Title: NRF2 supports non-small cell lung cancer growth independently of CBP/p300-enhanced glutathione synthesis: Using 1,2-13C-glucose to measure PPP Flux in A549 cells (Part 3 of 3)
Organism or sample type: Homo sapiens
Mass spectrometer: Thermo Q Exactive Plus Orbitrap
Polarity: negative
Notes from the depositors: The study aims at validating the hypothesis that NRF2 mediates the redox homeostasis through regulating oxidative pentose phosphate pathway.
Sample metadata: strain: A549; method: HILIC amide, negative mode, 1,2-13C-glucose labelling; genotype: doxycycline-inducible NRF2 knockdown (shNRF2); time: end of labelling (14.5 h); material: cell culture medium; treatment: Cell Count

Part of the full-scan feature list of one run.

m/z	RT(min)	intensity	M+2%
101.059	4.57	1.2e5	-
356.059	4.57	7.1e4	-
125.042	4.57	6.3e5	-
135.970	4.57	3.4e5	-
130.991	4.57	2.0e5	-
611.126	4.57	6.9e4	-
424.080	4.58	8.8e4	-
78.958	4.58	6.3e5	-
125.899	4.58	2.8e5	-
217.011	4.58	1.1e5	-
142.015	4.59	1.3e6	-
228.370	4.59	2.7e5	-
132.922	4.59	2.4e5	-
377.737	4.59	8.4e4	-
243.368	4.60	8.0e5	-
237.030	4.60	4.7e5	-
311.020	4.60	3.7e5	-
376.547	4.60	3.5e5	-
254.959	4.60	2.1e5	-
356.550	4.60	2.1e5	-
371.727	4.60	9.2e4	-
125.899	4.60	2.6e5	-
146.907	4.60	1.5e5	-
121.040	4.60	1.0e5	-
91.030	4.60	8.0e4	-
381.735	4.60	7.3e4	-
116.933	4.61	4.8e5	-
371.058	4.61	2.5e5	-
407.416	4.61	1.1e5	-
343.561	4.61	8.7e4	-
117.927	4.61	8.9e5	-
72.992	4.61	1.5e5	-
416.747	4.61	1.4e5	-
184.380	4.61	1.3e5	-
269.026	4.61	1.2e5	-
171.873	4.61	1.2e5	-
295.018	4.61	9.7e4	-
148.905	4.61	9.7e4	-
255.079	4.61	8.9e4	-
376.045	4.62	7.7e5	-
250.361	4.62	5.9e5	-
243.702	4.62	2.4e5	-
384.061	4.62	2.2e5	-
321.064	4.62	1.6e5	-
213.706	4.62	1.1e5	-
381.881	4.62	1.0e5	-
378.386	4.62	8.9e4	-
187.097	4.62	7.4e4	-
60.019	4.62	2.3e5	-
125.899	4.62	2.3e5	-
343.059	4.62	1.7e5	-
60.031	4.62	1.4e5	-
277.074	4.62	1.4e5	-
141.071	4.62	1.1e5	-
387.036	4.62	8.6e4	-
239.201	4.62	7.6e4	-
209.040	4.62	7.6e4	-
378.564	4.62	7.4e4	-
237.364	4.63	2.4e5	-
244.357	4.63	1.4e5	-
137.026	4.63	9.0e4	-
135.944	4.63	2.9e5	-
217.011	4.63	1.3e5	-
228.704	4.64	1.5e5	-
216.928	4.64	6.8e4	-
376.734	4.64	7.0e5	-
565.605	4.64	3.1e5	-
125.899	4.64	2.7e5	-
61.971	4.64	2.5e5	-
274.880	4.64	1.0e5	-
279.997	4.64	7.6e4	-
154.938	4.64	7.2e4	-
105.018	4.64	7.0e4	-
381.736	4.64	1.2e5	-
142.015	4.65	9.3e5	-
244.692	4.65	8.3e4	-
94.979	4.65	9.5e5	-
325.184	4.65	1.0e5	-
211.170	4.66	7.9e4	-
155.107	4.66	6.9e4	-
358.944	4.67	8.6e4	-
276.941	4.67	1.3e5	-
372.559	4.67	2.4e5	-
378.814	4.67	9.5e4	-
368.058	4.67	7.7e4	-
192.911	4.68	3.2e5	-
141.070	4.68	9.7e4	-
371.058	4.68	1.3e5	-
249.101	4.68	1.0e5	-
199.043	4.68	6.8e4	-
272.883	4.69	9.9e5	-
120.020	4.69	8.6e5	-
174.946	4.69	4.5e5	-
196.902	4.69	2.6e5	-
407.081	4.69	1.3e5	-
505.089	4.69	1.2e5	-
99.924	4.69	1.1e5	-
196.909	4.69	8.3e4	-
122.024	4.69	6.8e4	-
376.390	4.69	1.2e5	-
